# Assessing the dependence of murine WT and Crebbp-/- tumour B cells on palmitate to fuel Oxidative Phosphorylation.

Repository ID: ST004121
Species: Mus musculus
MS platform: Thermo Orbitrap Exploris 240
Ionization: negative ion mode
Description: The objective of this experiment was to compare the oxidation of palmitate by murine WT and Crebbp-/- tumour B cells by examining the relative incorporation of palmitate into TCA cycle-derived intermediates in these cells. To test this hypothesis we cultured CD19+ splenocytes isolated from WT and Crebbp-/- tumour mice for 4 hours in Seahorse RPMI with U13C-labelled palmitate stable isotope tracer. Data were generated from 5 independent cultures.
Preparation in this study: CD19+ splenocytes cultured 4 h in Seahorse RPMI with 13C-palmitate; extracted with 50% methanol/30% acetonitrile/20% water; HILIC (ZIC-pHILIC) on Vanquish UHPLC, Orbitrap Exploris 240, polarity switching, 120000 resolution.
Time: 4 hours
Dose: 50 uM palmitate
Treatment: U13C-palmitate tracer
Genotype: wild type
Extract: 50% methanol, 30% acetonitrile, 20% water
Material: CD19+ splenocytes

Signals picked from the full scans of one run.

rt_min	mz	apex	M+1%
16.23	264.908	4.7e4	-
16.26	222.915	8.7e4	-
16.28	94.993	3.8e5	-
16.33	158.944	5.6e4	-
16.34	194.952	1.1e5	-
16.34	246.930	7.4e4	-
16.34	377.983	6.3e4	-
16.38	117.929	2.0e5	-
16.38	195.906	2.0e5	-
16.38	272.883	7.8e4	-
16.38	118.918	3.4e4	-
16.41	234.945	5.2e4	-
16.42	89.024	6.4e5	-
16.44	328.879	3.8e4	-
16.46	376.860	3.4e4	-
16.47	162.960	2.0e5	-
16.49	134.986	3.6e4	-
16.51	117.929	1.6e5	-
16.52	180.958	1.1e5	-
16.57	117.929	1.0e5	-
16.57	165.058	6.7e4	-
16.60	354.878	4.6e4	-
16.64	262.907	6.7e4	-
16.64	294.912	5.4e4	-
16.64	147.030	4.1e4	-
16.67	117.929	1.2e5	-
16.67	123.946	1.2e5	-
16.67	78.959	6.8e4	-
16.69	195.906	1.5e5	-
16.69	232.925	3.9e4	-
16.73	165.058	7.7e4	-
16.77	96.970	4.5e5	-
16.80	116.929	6.5e5	-
16.80	117.929	7.6e4	-
16.87	602.241	4.9e4	-
16.88	162.960	1.5e5	-
16.88	140.966	5.2e4	-
16.90	91.022	5.4e5	-
16.90	117.929	8.5e4	-
16.96	165.058	7.3e4	-
16.98	96.970	4.3e5	-
17.00	162.960	1.6e5	-
17.01	120.972	6.0e4	-
17.03	254.919	1.2e5	-
17.03	176.942	4.1e4	-
17.08	447.996	3.4e4	-
17.13	162.960	1.4e5	-
17.13	121.041	3.3e4	-
17.19	165.058	6.6e4	-
17.26	94.993	3.9e5	-
17.29	192.920	3.2e4	-
17.31	154.960	5.2e4	-
17.32	162.960	1.2e5	-
17.37	193.026	3.3e4	-
17.42	94.993	4.0e5	-
17.47	195.906	6.4e4	-
17.51	91.022	5.2e5	-
17.57	194.906	3.9e5	-
17.57	195.906	6.1e4	-
17.62	172.970	1.3e5	-
17.64	250.948	1.8e5	-
17.65	116.929	5.2e5	-
17.65	117.929	5.9e4	-
17.65	123.946	5.8e4	-
17.69	314.886	5.9e4	-
17.69	135.045	5.3e4	-
17.78	162.960	1.1e5	-
17.82	165.058	6.9e4	-
17.85	96.960	3.2e4	-
17.93	73.030	4.2e5	-
17.93	94.993	3.9e5	-
17.95	191.020	1.1e5	-
17.96	156.943	8.7e4	-
18.01	165.058	6.9e4	-
18.01	217.066	4.2e4	-
18.08	195.906	4.6e4	-
18.19	165.058	6.5e4	-
18.23	194.906	2.5e5	-
18.23	117.929	6.7e4	-
18.26	288.070	4.0e4	-
18.34	169.098	5.5e5	-
18.36	162.960	9.9e4	-
18.39	73.030	4.2e5	-
18.39	90.971	2.2e5	-
18.44	165.058	6.3e4	-
18.48	98.025	3.6e5	-
18.48	580.258	2.3e5	-
18.54	581.262	5.8e4	-
18.59	96.970	3.7e5	-
18.66	194.906	1.6e5	-
18.66	165.058	6.4e4	-
18.77	162.960	8.2e4	-
18.79	74.994	1.2e5	-
18.81	114.952	4.0e4	-
18.91	169.098	6.5e5	10
18.92	162.960	7.0e4	-
18.96	116.929	5.7e5	-
18.96	123.946	1.0e5	-
19.01	125.036	3.2e4	-
19.04	83.025	8.2e4	-
19.04	105.038	6.8e4	-
19.06	130.061	4.0e4	-
19.07	74.025	1.6e5	-
19.07	268.071	8.1e4	-
19.09	76.988	4.0e4	-
19.11	261.132	4.7e4	-
19.11	330.009	3.9e4	-
19.12	240.022	4.3e4	-
19.12	474.286	3.3e4	-
19.15	305.994	5.6e4	-
19.15	264.037	4.9e4	-
19.17	165.058	7.4e4	-
19.20	81.046	6.1e5	-
19.20	140.025	5.4e5	11
19.20	328.925	1.3e5	-
19.20	473.283	1.2e5	-
19.20	190.016	6.3e4	-
19.22	228.932	1.5e5	-
19.22	166.016	9.3e4	-
19.22	233.155	3.2e4	-
19.23	165.021	2.4e5	-
19.23	406.902	9.8e4	19
19.23	377.983	9.1e4	-
19.23	111.000	5.8e4	-
19.23	286.014	5.3e4	-
19.23	169.060	4.8e4	-
19.25	235.121	3.3e5	13
19.25	90.010	6.0e4	-
19.25	355.187	4.9e4	-
19.25	141.021	4.5e4	-
19.25	281.151	4.2e4	-
19.25	307.995	4.2e4	-
19.25	118.918	3.5e4	-
19.25	294.904	3.2e4	-
19.26	73.030	4.8e5	-
19.26	189.132	3.6e5	10
19.26	361.260	2.3e5	17
19.26	162.960	1.7e5	-
19.26	421.227	1.3e5	20
19.26	267.109	9.7e4	-
19.26	533.388	9.4e4	32
19.26	292.192	8.3e4	-
19.26	336.327	5.1e4	-
19.26	417.975	3.7e4	-
19.26	250.145	3.2e4	-
19.28	205.160	4.8e5	15
19.28	312.011	2.3e5	10
19.28	221.155	2.2e5	18
19.28	188.939	8.9e4	-
19.28	593.355	5.7e4	40
19.28	226.181	5.1e4	-
19.28	160.077	3.5e4	-
19.29	308.057	8.5e4	-
19.31	195.906	1.6e5	-
19.31	527.133	4.8e4	-
19.31	192.911	4.1e4	-
19.33	154.947	1.6e5	-
19.33	444.199	1.3e5	-
19.33	174.955	6.0e4	-
19.33	166.058	4.2e4	-
19.34	74.025	1.5e5	-
19.34	316.045	3.7e4	-
19.36	173.957	8.7e4	-
19.36	395.090	4.8e4	-
19.36	327.985	4.2e4	-
19.36	244.906	3.6e4	-
19.37	232.925	1.7e5	-
19.37	194.940	5.4e4	-
19.37	167.054	4.2e4	-
19.39	272.019	1.8e5	-
19.39	290.029	1.5e5	-
19.39	183.082	5.5e4	-
19.39	499.204	4.7e4	-
19.39	117.929	4.4e4	-
19.40	461.062	3.9e4	-
19.42	166.051	3.6e4	-
19.50	157.123	5.5e5	-
19.50	106.041	1.9e5	-
19.50	165.058	9.1e4	-
19.50	107.036	4.1e4	-
19.50	136.052	3.3e4	-
19.56	235.954	5.9e4	-
19.64	106.041	1.6e5	-
19.66	358.880	4.3e4	-
19.67	107.036	3.6e4	-
19.71	74.025	1.1e5	-
19.74	251.032	3.6e4	-
19.75	149.108	5.9e5	-
19.77	74.025	1.0e5	-
19.77	320.896	6.1e4	-
19.77	116.035	3.8e4	-
19.78	81.045	4.9e4	-
19.82	165.058	9.3e4	-
19.82	167.054	3.9e4	-
19.85	176.010	1.0e5	-
19.90	126.905	9.1e4	-
19.90	116.035	3.7e4	-
19.90	180.034	3.2e4	-
19.96	74.025	1.1e5	-
19.99	116.035	3.4e4	-
20.02	106.041	1.8e5	-
20.05	166.057	5.7e4	-
20.10	297.917	3.4e4	-
20.12	74.025	1.2e5	-
20.12	166.051	4.0e4	-
20.15	167.054	4.1e4	-
20.15	311.296	3.4e4	-
20.20	272.883	6.3e4	-
20.23	106.041	1.6e5	-
20.27	275.935	5.0e4	-
20.29	165.058	1.1e5	-
20.29	257.925	4.4e4	-
20.34	166.058	3.9e4	-
20.34	177.056	3.2e4	-
20.35	280.903	4.1e4	-
20.35	116.035	3.7e4	-
20.37	336.898	9.6e4	-
20.42	116.035	3.9e4	-
20.45	277.931	3.7e4	-
20.45	335.902	3.4e4	-
20.46	276.932	1.8e5	-
20.46	380.905	4.5e4	-
20.51	258.921	1.5e5	-
20.57	116.035	3.7e4	-
20.59	74.025	1.1e5	-
20.65	242.961	5.4e4	-
20.65	116.035	3.3e4	-
20.67	186.078	3.4e4	-
20.71	166.059	3.8e4	-
20.76	106.041	5.7e5	-
20.76	83.025	1.5e5	-
20.76	91.030	8.1e4	-
20.76	92.025	5.7e4	-
20.76	105.046	5.2e4	-
20.76	82.041	5.1e4	-
20.78	74.025	1.1e5	-
20.84	164.984	4.1e4	-
20.85	116.035	3.7e4	-
20.90	302.928	3.6e4	-
20.93	73.030	5.3e5	-
20.93	74.025	1.1e5	-
20.96	167.054	4.8e4	-
20.98	200.119	6.1e5	-
21.04	116.035	3.4e4	-
21.04	141.021	3.2e4	-
21.11	76.988	4.1e4	-
21.15	116.035	3.4e4	-
21.26	141.021	3.5e4	-
21.28	166.050	4.5e4	-
21.29	74.025	1.1e5	-
21.31	313.286	6.6e4	-
21.33	106.041	1.5e5	-
21.34	165.058	1.2e5	-
21.36	169.098	6.4e5	-
21.42	107.036	3.2e4	-
21.43	200.119	6.0e5	-
21.45	165.058	1.2e5	-
21.50	116.035	3.8e4	-
21.51	74.025	1.1e5	-
21.56	165.058	1.1e5	-
21.58	106.041	2.2e5	-
21.58	82.043	3.4e4	-
21.67	165.058	1.1e5	-
21.69	74.025	1.1e5	-
21.76	165.058	1.1e5	-
21.78	116.035	3.3e4	-
21.83	106.041	3.4e5	-
21.83	83.025	1.2e5	-
21.95	166.050	4.9e4	-
22.05	169.098	6.5e5	-
22.05	74.025	1.1e5	-
22.09	166.050	4.3e4	-
22.09	116.035	3.8e4	-
22.11	165.058	1.2e5	-
22.13	166.058	5.5e4	-
22.17	116.035	3.6e4	-
22.17	141.021	3.4e4	-
22.24	116.035	3.7e4	-
22.27	106.041	1.7e5	-
22.28	74.025	1.1e5	-
22.28	135.095	3.2e4	-
22.35	141.021	3.3e4	-
22.36	116.035	3.3e4	-
22.39	272.883	9.9e4	-
22.49	74.025	1.2e5	-
22.57	165.058	1.3e5	-
22.61	166.050	4.5e4	-
22.63	169.098	6.5e5	-
22.71	116.035	4.1e4	-
22.72	106.041	1.9e5	-
22.75	166.050	5.3e4	-
22.88	116.929	6.0e5	-
22.88	272.883	5.1e4	-
22.90	74.025	1.0e5	-
22.90	116.035	3.6e4	-
22.93	106.041	9.8e4	-
